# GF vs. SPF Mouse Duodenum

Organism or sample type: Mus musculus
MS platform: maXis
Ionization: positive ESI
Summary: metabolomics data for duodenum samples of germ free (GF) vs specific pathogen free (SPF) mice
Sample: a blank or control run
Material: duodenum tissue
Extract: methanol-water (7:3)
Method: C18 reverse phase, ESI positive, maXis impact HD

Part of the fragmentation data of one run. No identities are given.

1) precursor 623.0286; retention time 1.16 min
<peaks>
228.977 / 23
246.921 / 23
262.927 / 14
271.004 / 20
286.949 / 15
303.918 / 25
309.942 / 14
318.934 / 28
324.800 / 14
331.947 / 18
334.876 / 19
339.284 / 20
342.908 / 21
346.987 / 23
349.911 / 28
387.793 / 30
412.886 / 25
413.913 / 21
418.861 / 20
424.908 / 38
440.784 / 16
455.762 / 25
476.029 / 15
477.981 / 25
478.992 / 14
480.786 / 33
480.917 / 24
528.750 / 21
537.729 / 21
540.007 / 37
541.030 / 19
542.001 / 19
558.015 / 34
584.999 / 18
618.985 / 28
623.025 / 100
</peaks>

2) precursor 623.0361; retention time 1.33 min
<peaks>
115.042 / 86
204.980 / 83
206.985 / 72
268.931 / 58
291.951 / 79
293.209 / 45
299.158 / 42
329.871 / 32
334.927 / 37
364.901 / 62
365.167 / 63
368.933 / 68
378.850 / 68
393.995 / 51
394.030 / 49
396.967 / 49
404.820 / 83
405.120 / 59
410.072 / 53
421.857 / 46
422.793 / 61
430.945 / 72
448.880 / 59
453.897 / 55
468.858 / 49
476.785 / 49
508.799 / 49
512.915 / 42
528.294 / 43
539.999 / 59
542.844 / 39
550.896 / 59
558.018 / 100
612.042 / 66
615.104 / 71
623.036 / 53
</peaks>

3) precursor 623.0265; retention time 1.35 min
<peaks>
146.003 / 36
229.040 / 22
254.924 / 34
254.972 / 24
281.127 / 32
299.928 / 25
305.021 / 27
319.189 / 24
328.886 / 20
335.258 / 34
336.128 / 17
344.385 / 34
352.922 / 28
371.967 / 26
384.792 / 15
386.447 / 34
386.889 / 28
395.977 / 17
415.972 / 29
417.845 / 14
420.857 / 24
444.858 / 44
446.293 / 31
456.025 / 22
465.875 / 21
475.999 / 16
476.047 / 34
477.989 / 25
484.677 / 22
530.919 / 21
539.998 / 100
540.082 / 31
558.022 / 33
621.287 / 14
</peaks>

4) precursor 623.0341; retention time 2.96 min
<peaks>
115.042 / 58
129.116 / 41
191.104 / 49
203.035 / 57
263.047 / 54
287.943 / 39
290.872 / 37
311.011 / 63
332.233 / 39
385.920 / 48
391.965 / 34
393.987 / 42
394.950 / 36
402.974 / 70
413.972 / 37
414.981 / 41
417.305 / 51
426.902 / 58
431.787 / 41
444.029 / 65
445.039 / 51
447.878 / 36
455.992 / 49
472.977 / 59
473.263 / 37
475.111 / 42
477.989 / 100
484.923 / 44
495.800 / 38
540.004 / 60
550.424 / 38
558.016 / 68
559.029 / 46
560.247 / 49
592.960 / 50
620.772 / 35
</peaks>

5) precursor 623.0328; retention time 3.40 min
<peaks>
164.920 / 25
188.126 / 33
296.154 / 50
315.921 / 26
327.151 / 28
331.042 / 31
338.085 / 59
342.268 / 27
374.887 / 36
376.933 / 50
393.841 / 46
395.962 / 36
402.783 / 36
418.134 / 50
432.085 / 32
440.735 / 49
450.879 / 35
451.107 / 46
453.097 / 31
456.739 / 30
464.217 / 30
472.204 / 42
489.372 / 37
492.054 / 40
498.384 / 43
523.981 / 28
531.502 / 35
532.758 / 35
534.480 / 43
538.809 / 69
542.854 / 45
562.263 / 44
597.723 / 36
599.308 / 29
601.242 / 42
623.026 / 100
</peaks>

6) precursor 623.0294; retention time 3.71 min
<peaks>
151.003 / 76
211.154 / 81
241.964 / 89
242.147 / 77
323.191 / 53
325.267 / 81
402.811 / 68
412.039 / 56
412.964 / 50
426.738 / 100
436.019 / 68
438.763 / 53
443.862 / 47
474.999 / 69
496.876 / 77
497.036 / 63
502.907 / 71
506.994 / 47
507.840 / 73
508.293 / 56
508.826 / 77
509.010 / 55
510.972 / 55
514.194 / 71
538.500 / 52
541.086 / 68
548.030 / 48
555.243 / 61
578.748 / 71
587.999 / 60
591.668 / 61
598.292 / 71
600.233 / 61
620.753 / 84
621.431 / 65
623.038 / 68
</peaks>

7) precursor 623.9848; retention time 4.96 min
<peaks>
168.113 / 12
221.863 / 10
233.168 / 10
237.119 / 9
243.122 / 9
266.173 / 11
283.164 / 10
292.199 / 14
300.894 / 14
316.193 / 10
339.160 / 8
342.945 / 11
372.888 / 13
378.881 / 8
381.191 / 12
385.768 / 10
428.806 / 10
433.007 / 11
453.919 / 15
454.978 / 8
466.142 / 12
467.091 / 13
473.985 / 13
489.183 / 9
500.916 / 12
502.938 / 12
507.057 / 11
513.865 / 10
531.901 / 9
539.949 / 11
541.905 / 10
558.053 / 13
576.073 / 10
585.176 / 16
622.028 / 100
622.107 / 14
</peaks>

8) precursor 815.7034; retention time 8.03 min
<peaks>
73.939 / 14
133.088 / 16
135.099 / 12
155.967 / 18
184.076 / 100
184.119 / 12
185.087 / 14
266.881 / 12
281.124 / 15
284.883 / 12
296.870 / 12
304.907 / 13
315.013 / 14
318.945 / 11
329.204 / 13
337.946 / 11
343.225 / 10
351.297 / 10
382.854 / 13
420.002 / 13
435.260 / 10
453.940 / 13
464.945 / 14
471.243 / 18
473.289 / 14
480.099 / 11
503.911 / 15
527.751 / 14
551.489 / 13
583.185 / 11
588.332 / 11
609.704 / 13
618.240 / 12
672.978 / 11
676.613 / 13
813.770 / 11
</peaks>

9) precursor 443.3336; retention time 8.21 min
<peaks>
107.053 / 6
119.092 / 11
122.071 / 5
131.087 / 7
133.067 / 13
133.090 / 8
140.070 / 8
142.948 / 7
163.115 / 4
171.106 / 9
177.125 / 8
180.050 / 10
187.057 / 8
189.074 / 7
197.086 / 8
210.111 / 10
217.189 / 6
239.146 / 10
247.130 / 7
251.128 / 5
314.805 / 4
318.108 / 6
328.105 / 6
330.901 / 12
340.150 / 5
342.209 / 6
344.198 / 5
409.283 / 6
417.671 / 3
438.205 / 5
441.307 / 6
443.334 / 100
</peaks>

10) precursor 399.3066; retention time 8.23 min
<peaks>
93.073 / 7
95.092 / 14
133.108 / 12
139.006 / 5
141.901 / 12
149.104 / 9
164.929 / 16
167.140 / 10
180.041 / 6
184.086 / 9
193.160 / 10
195.857 / 13
202.073 / 12
203.145 / 9
209.072 / 13
210.126 / 8
239.109 / 9
246.874 / 6
250.017 / 11
253.135 / 13
259.986 / 8
261.174 / 12
274.119 / 7
281.174 / 12
285.251 / 10
287.121 / 9
296.293 / 18
297.106 / 7
311.295 / 9
311.334 / 11
312.285 / 12
319.158 / 9
338.326 / 9
343.226 / 8
379.733 / 9
399.309 / 100
</peaks>

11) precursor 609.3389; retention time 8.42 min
<peaks>
142.952 / 10
164.931 / 8
174.975 / 8
181.046 / 8
205.048 / 10
205.117 / 8
208.180 / 7
211.211 / 12
248.147 / 11
249.188 / 8
266.213 / 10
271.024 / 7
283.127 / 9
284.886 / 7
293.209 / 8
301.128 / 10
321.246 / 8
323.225 / 7
325.123 / 8
327.098 / 14
331.228 / 11
339.384 / 7
343.137 / 9
343.236 / 8
344.220 / 8
347.310 / 10
355.085 / 8
360.937 / 8
362.230 / 8
381.230 / 8
384.181 / 7
402.281 / 8
491.371 / 7
591.533 / 8
606.513 / 8
609.339 / 100
</peaks>

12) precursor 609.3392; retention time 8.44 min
<peaks>
109.107 / 12
159.962 / 11
184.072 / 10
197.075 / 10
244.870 / 8
252.282 / 7
255.207 / 9
275.150 / 9
277.181 / 13
277.208 / 9
279.194 / 8
301.142 / 15
305.212 / 9
306.251 / 9
307.278 / 11
319.250 / 10
323.223 / 9
334.923 / 11
342.250 / 8
343.173 / 8
343.269 / 11
351.184 / 7
351.246 / 17
356.190 / 8
368.849 / 11
379.187 / 9
401.316 / 9
408.805 / 8
420.165 / 8
446.184 / 10
478.797 / 9
507.791 / 9
561.132 / 9
581.802 / 9
583.194 / 8
609.337 / 100
</peaks>

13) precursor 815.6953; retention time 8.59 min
<peaks>
142.951 / 9
154.964 / 8
163.044 / 8
184.075 / 100
185.083 / 15
245.072 / 9
248.858 / 9
307.247 / 8
308.873 / 8
310.839 / 10
332.244 / 10
339.292 / 8
349.232 / 8
351.278 / 10
357.020 / 8
357.200 / 7
361.239 / 10
363.892 / 8
373.229 / 8
394.331 / 8
398.772 / 9
431.284 / 10
437.232 / 8
469.151 / 9
477.146 / 7
484.061 / 8
485.037 / 8
488.230 / 8
564.524 / 8
592.056 / 8
635.594 / 8
674.588 / 9
675.635 / 13
676.618 / 8
812.568 / 9
815.693 / 11
</peaks>

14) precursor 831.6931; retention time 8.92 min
<peaks>
121.996 / 14
140.069 / 16
156.042 / 19
184.075 / 100
185.080 / 30
224.014 / 12
239.045 / 14
251.906 / 14
258.812 / 12
265.140 / 12
265.218 / 13
280.857 / 12
292.216 / 12
351.181 / 10
353.259 / 13
381.148 / 11
394.417 / 11
400.735 / 12
407.283 / 12
416.112 / 12
417.212 / 16
435.297 / 12
447.290 / 11
463.232 / 11
467.241 / 11
511.093 / 14
561.330 / 11
576.516 / 11
578.513 / 11
579.546 / 11
614.474 / 12
638.062 / 11
657.357 / 17
689.564 / 17
689.640 / 20
829.679 / 11
</peaks>

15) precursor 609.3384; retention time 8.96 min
<peaks>
102.075 / 12
124.091 / 9
146.920 / 13
156.139 / 11
220.887 / 13
224.020 / 9
239.143 / 9
241.115 / 10
242.088 / 9
242.926 / 8
254.988 / 9
260.840 / 10
261.045 / 9
261.222 / 11
265.169 / 9
265.250 / 10
287.829 / 8
298.183 / 9
301.138 / 12
315.147 / 10
319.186 / 9
320.680 / 10
335.253 / 9
355.070 / 16
367.145 / 9
376.185 / 9
405.328 / 15
423.194 / 9
455.101 / 9
463.271 / 9
475.367 / 8
491.397 / 10
536.164 / 10
539.404 / 11
567.029 / 9
609.340 / 100
</peaks>

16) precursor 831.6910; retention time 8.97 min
<peaks>
158.963 / 11
162.932 / 16
184.076 / 100
185.083 / 11
191.025 / 11
210.117 / 12
219.024 / 12
223.099 / 9
275.995 / 10
301.925 / 13
308.286 / 9
309.198 / 13
317.109 / 10
331.140 / 10
332.277 / 12
359.827 / 10
371.167 / 11
376.991 / 12
396.774 / 9
405.020 / 9
406.129 / 14
415.241 / 11
419.863 / 9
425.876 / 9
449.280 / 13
477.154 / 10
511.237 / 9
520.824 / 9
558.316 / 9
612.810 / 11
621.005 / 9
689.345 / 11
689.644 / 18
690.618 / 9
698.062 / 9
829.716 / 10
</peaks>

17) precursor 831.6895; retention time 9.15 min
<peaks>
86.102 / 12
108.087 / 11
177.122 / 10
184.075 / 100
185.069 / 10
194.125 / 12
204.064 / 9
224.008 / 7
252.882 / 7
267.121 / 10
283.294 / 8
294.883 / 7
303.977 / 7
304.813 / 8
313.086 / 9
320.075 / 7
348.957 / 7
352.266 / 7
383.379 / 8
398.855 / 9
427.741 / 7
441.248 / 8
452.163 / 10
461.403 / 7
475.219 / 9
483.143 / 8
497.319 / 9
512.241 / 7
570.362 / 7
580.523 / 7
647.613 / 9
671.483 / 7
688.625 / 7
689.638 / 7
715.156 / 7
795.355 / 7
</peaks>

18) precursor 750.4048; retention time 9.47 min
<peaks>
182.158 / 8
193.088 / 12
249.084 / 7
259.122 / 8
291.262 / 7
293.169 / 7
298.094 / 7
307.864 / 7
313.030 / 7
325.152 / 7
326.106 / 7
328.282 / 9
329.183 / 8
332.912 / 8
373.188 / 10
397.225 / 8
403.322 / 7
416.896 / 9
427.166 / 7
442.824 / 8
444.176 / 8
463.284 / 9
477.142 / 7
479.415 / 9
485.309 / 8
488.370 / 7
525.316 / 8
605.544 / 7
685.500 / 7
709.383 / 100
710.383 / 49
710.469 / 8
710.517 / 10
711.379 / 73
712.388 / 17
713.377 / 9
</peaks>

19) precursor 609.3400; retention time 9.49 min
<peaks>
187.103 / 10
217.081 / 10
219.215 / 14
227.006 / 12
229.056 / 9
238.176 / 9
238.818 / 11
240.122 / 12
277.827 / 12
278.182 / 9
299.164 / 9
301.145 / 9
306.217 / 9
329.139 / 10
329.211 / 14
336.260 / 12
337.103 / 14
343.185 / 11
347.284 / 11
350.258 / 9
361.326 / 11
366.243 / 16
379.330 / 10
396.299 / 10
401.261 / 14
454.495 / 10
464.367 / 9
520.361 / 11
521.582 / 10
529.488 / 11
553.395 / 13
557.541 / 10
567.370 / 9
591.683 / 14
591.910 / 13
609.338 / 100
</peaks>

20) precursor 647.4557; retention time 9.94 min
<peaks>
116.083 / 10
140.077 / 8
147.117 / 8
175.159 / 9
177.093 / 10
185.153 / 8
208.125 / 9
227.095 / 9
231.073 / 11
277.178 / 9
277.218 / 13
284.004 / 10
291.108 / 14
308.153 / 9
321.203 / 9
330.251 / 11
332.842 / 10
347.173 / 9
347.236 / 9
349.231 / 9
350.961 / 10
351.169 / 8
373.218 / 8
403.246 / 10
405.288 / 8
440.338 / 11
441.286 / 21
451.402 / 9
452.949 / 9
463.296 / 9
469.194 / 9
534.977 / 8
562.371 / 10
591.392 / 12
645.455 / 17
647.458 / 100
</peaks>

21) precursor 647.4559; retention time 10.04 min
<peaks>
47.996 / 12
97.101 / 11
107.054 / 14
133.108 / 10
143.076 / 10
149.035 / 9
149.099 / 13
163.003 / 10
165.129 / 11
166.103 / 11
177.130 / 12
184.890 / 11
205.065 / 10
208.894 / 9
234.162 / 9
250.951 / 9
263.130 / 13
273.181 / 9
291.109 / 11
300.793 / 10
321.214 / 12
322.808 / 10
324.904 / 9
337.109 / 10
347.183 / 17
372.861 / 10
378.146 / 13
381.202 / 9
441.292 / 17
442.293 / 12
444.297 / 9
591.409 / 12
599.887 / 11
603.246 / 10
645.518 / 15
647.453 / 100
</peaks>

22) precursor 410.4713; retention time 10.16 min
<peaks>
97.102 / 12
101.064 / 14
109.105 / 13
113.066 / 12
137.099 / 10
137.154 / 12
173.135 / 15
177.165 / 10
179.131 / 10
179.155 / 11
184.076 / 13
187.225 / 11
189.172 / 10
199.112 / 12
207.163 / 13
207.209 / 12
213.116 / 10
214.255 / 12
215.254 / 11
217.084 / 10
231.124 / 12
239.128 / 12
242.285 / 22
243.076 / 14
247.171 / 12
253.154 / 13
266.080 / 14
271.205 / 12
279.163 / 15
307.223 / 14
312.205 / 10
327.821 / 16
362.344 / 13
372.221 / 10
408.416 / 19
410.471 / 100
</peaks>

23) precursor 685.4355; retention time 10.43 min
<peaks>
135.044 / 11
149.026 / 9
163.003 / 10
173.156 / 8
177.027 / 10
186.128 / 10
218.040 / 12
221.109 / 9
228.079 / 9
243.166 / 11
251.131 / 10
255.233 / 10
264.264 / 10
272.263 / 9
291.168 / 10
343.064 / 10
343.369 / 11
356.078 / 8
359.172 / 9
361.270 / 10
368.240 / 9
369.182 / 9
382.057 / 9
405.369 / 13
413.263 / 9
427.174 / 8
429.289 / 10
447.341 / 13
497.271 / 9
609.385 / 18
611.434 / 10
665.468 / 13
683.391 / 14
683.439 / 15
683.639 / 9
685.435 / 100
</peaks>

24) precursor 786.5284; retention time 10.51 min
<peaks>
123.096 / 20
124.091 / 100
125.090 / 13
126.070 / 8
126.094 / 8
126.110 / 10
137.112 / 12
181.059 / 11
184.086 / 12
189.112 / 8
193.008 / 10
211.110 / 8
219.062 / 10
227.200 / 8
261.171 / 8
273.234 / 10
317.169 / 9
351.032 / 10
362.752 / 8
381.094 / 9
420.377 / 8
423.685 / 8
443.263 / 10
453.335 / 9
487.259 / 10
497.271 / 10
509.464 / 10
551.310 / 8
619.540 / 10
645.546 / 8
663.452 / 14
687.557 / 8
692.575 / 9
713.753 / 8
721.491 / 9
728.636 / 10
</peaks>

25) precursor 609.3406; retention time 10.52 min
<peaks>
117.096 / 12
123.044 / 9
132.991 / 9
137.136 / 13
158.062 / 10
174.996 / 12
181.081 / 9
184.987 / 12
201.006 / 13
216.013 / 14
229.107 / 10
233.035 / 14
244.112 / 11
278.742 / 10
282.315 / 17
283.315 / 9
284.805 / 9
301.145 / 10
347.306 / 11
366.121 / 10
366.414 / 9
385.269 / 10
394.982 / 10
441.298 / 11
442.338 / 12
445.391 / 10
474.158 / 11
520.585 / 11
531.433 / 11
535.234 / 9
538.601 / 9
553.315 / 10
569.451 / 10
606.477 / 10
607.436 / 14
609.338 / 100
</peaks>

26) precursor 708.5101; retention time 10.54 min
<peaks>
104.998 / 10
125.023 / 12
135.007 / 10
135.046 / 10
173.116 / 14
208.108 / 12
247.202 / 10
255.112 / 10
278.208 / 10
284.808 / 11
350.882 / 12
369.220 / 13
417.654 / 11
431.353 / 11
439.222 / 10
492.560 / 12
495.263 / 45
496.268 / 28
507.360 / 11
510.248 / 10
542.251 / 10
543.492 / 10
551.330 / 90
552.331 / 37
571.396 / 10
600.461 / 12
607.387 / 100
608.385 / 36
609.393 / 27
663.453 / 83
664.456 / 32
665.457 / 15
666.468 / 17
669.644 / 11
706.336 / 11
706.815 / 10
</peaks>

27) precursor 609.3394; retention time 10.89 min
<peaks>
107.090 / 14
109.086 / 13
158.965 / 12
165.164 / 15
181.065 / 13
181.094 / 13
193.163 / 12
196.074 / 12
230.246 / 11
269.316 / 11
282.278 / 11
282.319 / 30
283.314 / 12
284.267 / 15
296.329 / 13
309.219 / 13
312.162 / 11
335.240 / 14
335.299 / 13
359.322 / 12
361.171 / 12
374.191 / 12
427.166 / 11
438.218 / 15
456.434 / 11
471.384 / 13
492.561 / 12
521.627 / 12
523.581 / 11
547.471 / 12
566.704 / 12
570.443 / 11
591.630 / 12
606.440 / 12
606.533 / 12
609.340 / 100
</peaks>

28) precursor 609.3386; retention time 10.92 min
<peaks>
95.092 / 13
107.970 / 10
140.065 / 8
165.160 / 10
168.815 / 11
186.068 / 11
239.088 / 9
254.294 / 10
255.128 / 11
255.293 / 8
268.299 / 11
279.210 / 9
282.313 / 31
307.114 / 10
311.139 / 9
325.342 / 9
327.133 / 9
331.129 / 11
351.210 / 11
355.077 / 9
361.299 / 8
432.184 / 8
441.302 / 9
458.078 / 8
487.066 / 8
507.957 / 12
520.580 / 9
520.655 / 9
539.312 / 9
539.603 / 8
543.493 / 9
545.334 / 9
569.436 / 8
606.453 / 9
607.317 / 11
609.337 / 100
</peaks>

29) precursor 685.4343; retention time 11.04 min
<peaks>
175.138 / 10
200.872 / 10
217.096 / 14
239.101 / 9
253.009 / 10
260.125 / 10
274.890 / 12
283.265 / 9
291.086 / 12
312.943 / 13
327.174 / 12
337.198 / 14
343.219 / 10
350.162 / 12
367.119 / 11
368.183 / 12
389.181 / 11
399.257 / 9
411.318 / 11
415.201 / 9
415.327 / 13
415.691 / 13
459.429 / 13
489.399 / 9
497.258 / 9
507.653 / 9
517.256 / 9
517.423 / 11
553.471 / 11
608.391 / 10
609.360 / 10
623.401 / 10
683.275 / 9
683.418 / 23
683.514 / 10
685.435 / 100
</peaks>

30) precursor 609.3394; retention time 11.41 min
<peaks>
85.034 / 10
120.048 / 11
135.083 / 11
135.125 / 12
140.080 / 11
167.097 / 12
182.085 / 13
191.105 / 12
197.081 / 12
199.134 / 11
208.077 / 14
212.015 / 10
228.208 / 13
252.870 / 12
254.186 / 13
255.052 / 12
263.744 / 10
269.303 / 10
271.126 / 13
282.314 / 65
284.812 / 12
286.169 / 11
335.040 / 10
357.092 / 10
407.252 / 11
453.291 / 11
474.332 / 11
475.359 / 10
501.131 / 10
511.274 / 10
520.578 / 27
521.586 / 11
529.493 / 10
531.512 / 11
539.606 / 11
609.339 / 100
</peaks>

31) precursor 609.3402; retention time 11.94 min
<peaks>
84.098 / 8
89.066 / 8
124.091 / 7
143.048 / 7
175.112 / 7
185.889 / 8
219.133 / 7
229.149 / 7
250.190 / 7
254.993 / 9
269.303 / 7
282.065 / 7
282.285 / 8
282.318 / 24
283.319 / 12
294.972 / 7
297.339 / 7
306.231 / 8
311.299 / 7
315.183 / 7
339.380 / 7
344.667 / 10
368.114 / 8
381.234 / 7
409.216 / 7
454.516 / 8
464.504 / 7
485.392 / 7
510.559 / 9
513.397 / 7
524.291 / 7
562.594 / 7
578.633 / 7
607.417 / 11
607.473 / 7
609.338 / 100
</peaks>

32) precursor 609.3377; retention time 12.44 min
<peaks>
82.950 / 12
84.095 / 14
170.975 / 12
175.096 / 12
220.960 / 12
240.202 / 11
268.292 / 13
279.157 / 13
279.190 / 12
282.316 / 36
283.257 / 12
283.316 / 17
289.010 / 12
296.328 / 13
311.144 / 11
311.298 / 12
327.198 / 13
372.316 / 12
388.267 / 12
391.088 / 14
403.309 / 14
419.374 / 14
436.234 / 19
454.490 / 14
473.262 / 11
483.348 / 14
521.281 / 13
523.576 / 12
538.576 / 13
538.624 / 12
553.469 / 14
560.407 / 13
582.219 / 12
595.062 / 14
607.321 / 12
609.334 / 100
</peaks>

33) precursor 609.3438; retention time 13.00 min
<peaks>
107.966 / 12
133.091 / 16
135.013 / 16
162.999 / 11
164.127 / 10
182.091 / 12
207.001 / 15
213.038 / 12
226.249 / 10
227.201 / 11
239.104 / 9
242.984 / 10
251.132 / 11
268.298 / 10
282.316 / 42
283.316 / 13
296.330 / 10
301.109 / 12
316.969 / 10
321.201 / 10
325.132 / 10
352.428 / 10
353.402 / 12
354.393 / 10
418.238 / 12
455.485 / 10
477.426 / 13
478.521 / 10
492.554 / 10
520.592 / 27
521.589 / 10
563.195 / 10
591.642 / 10
606.486 / 11
607.528 / 11
609.338 / 100
</peaks>

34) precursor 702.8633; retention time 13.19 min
<peaks>
90.983 / 11
108.962 / 10
120.995 / 9
122.973 / 8
124.069 / 10
124.941 / 16
139.061 / 9
140.049 / 9
144.084 / 12
148.986 / 9
158.967 / 19
159.001 / 10
162.869 / 11
176.975 / 8
181.086 / 7
205.108 / 8
226.953 / 100
227.961 / 9
229.011 / 10
251.065 / 9
266.187 / 9
268.860 / 8
277.063 / 8
279.102 / 9
294.943 / 16
294.975 / 10
295.068 / 8
313.172 / 9
338.975 / 7
362.928 / 12
382.201 / 7
437.198 / 7
459.966 / 8
613.328 / 8
632.893 / 9
700.893 / 9
</peaks>

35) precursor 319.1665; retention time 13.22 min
<peaks>
102.097 / 6
121.105 / 12
135.014 / 14
164.104 / 8
167.120 / 7
173.072 / 12
177.091 / 8
180.122 / 9
182.899 / 8
196.088 / 11
203.940 / 8
209.093 / 12
211.115 / 6
212.107 / 7
213.116 / 16
216.104 / 14
223.126 / 7
234.211 / 10
237.114 / 25
237.140 / 9
238.109 / 9
239.128 / 6
239.193 / 12
261.219 / 10
262.129 / 10
263.124 / 5
264.122 / 10
264.231 / 8
274.103 / 7
277.138 / 8
278.137 / 7
292.240 / 6
303.144 / 11
305.848 / 5
317.151 / 8
319.165 / 100
</peaks>

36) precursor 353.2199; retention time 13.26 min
<peaks>
80.978 / 6
90.980 / 9
104.049 / 6
124.091 / 29
126.007 / 5
148.090 / 96
149.087 / 15
172.090 / 6
173.069 / 5
173.088 / 5
174.091 / 5
189.115 / 10
190.103 / 6
193.141 / 6
209.110 / 6
213.110 / 7
216.918 / 5
224.175 / 9
229.113 / 5
229.842 / 5
230.141 / 100
231.135 / 7
232.144 / 8
235.173 / 5
237.119 / 5
239.020 / 5
254.143 / 7
256.133 / 6
257.155 / 7
258.166 / 5
266.187 / 5
271.162 / 5
283.141 / 7
296.144 / 5
297.157 / 5
310.185 / 5
</peaks>

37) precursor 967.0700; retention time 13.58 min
<peaks>
212.107 / 7
214.925 / 6
218.891 / 8
224.003 / 7
245.963 / 6
254.928 / 6
258.895 / 7
260.920 / 7
284.886 / 7
289.924 / 6
297.065 / 6
305.973 / 8
333.986 / 10
338.934 / 7
364.841 / 7
412.019 / 6
441.411 / 7
455.071 / 6
489.091 / 6
545.140 / 7
694.380 / 5
712.224 / 7
797.599 / 10
804.863 / 10
805.636 / 7
815.892 / 8
840.213 / 7
882.719 / 5
884.308 / 7
917.606 / 6
922.011 / 100
923.011 / 21
924.009 / 14
925.040 / 6
926.165 / 6
932.048 / 10
</peaks>

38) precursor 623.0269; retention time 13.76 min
<peaks>
114.095 / 53
290.892 / 63
294.941 / 57
313.199 / 56
333.982 / 44
375.827 / 100
382.270 / 54
404.836 / 44
409.875 / 46
433.284 / 56
446.840 / 53
452.065 / 48
456.051 / 67
465.730 / 44
465.811 / 52
476.121 / 75
492.799 / 56
495.901 / 45
518.218 / 51
518.367 / 49
519.771 / 56
520.098 / 74
521.073 / 51
527.728 / 68
531.401 / 57
537.250 / 83
551.456 / 44
558.954 / 44
570.428 / 43
571.102 / 68
577.839 / 44
578.207 / 53
588.742 / 49
591.146 / 56
597.669 / 52
623.024 / 86
</peaks>

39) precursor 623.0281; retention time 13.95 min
<peaks>
86.104 / 31
136.938 / 49
154.020 / 48
191.184 / 40
200.927 / 34
217.051 / 34
222.939 / 33
277.208 / 35
289.940 / 40
331.947 / 40
347.280 / 38
353.954 / 37
380.888 / 44
394.389 / 41
406.425 / 55
415.975 / 42
416.319 / 53
416.964 / 33
430.792 / 31
434.882 / 45
435.355 / 40
435.815 / 39
452.801 / 47
468.763 / 36
471.854 / 31
473.332 / 60
477.988 / 45
482.798 / 36
492.847 / 47
511.736 / 36
538.158 / 34
540.011 / 100
540.106 / 36
558.005 / 34
559.744 / 44
623.034 / 63
</peaks>
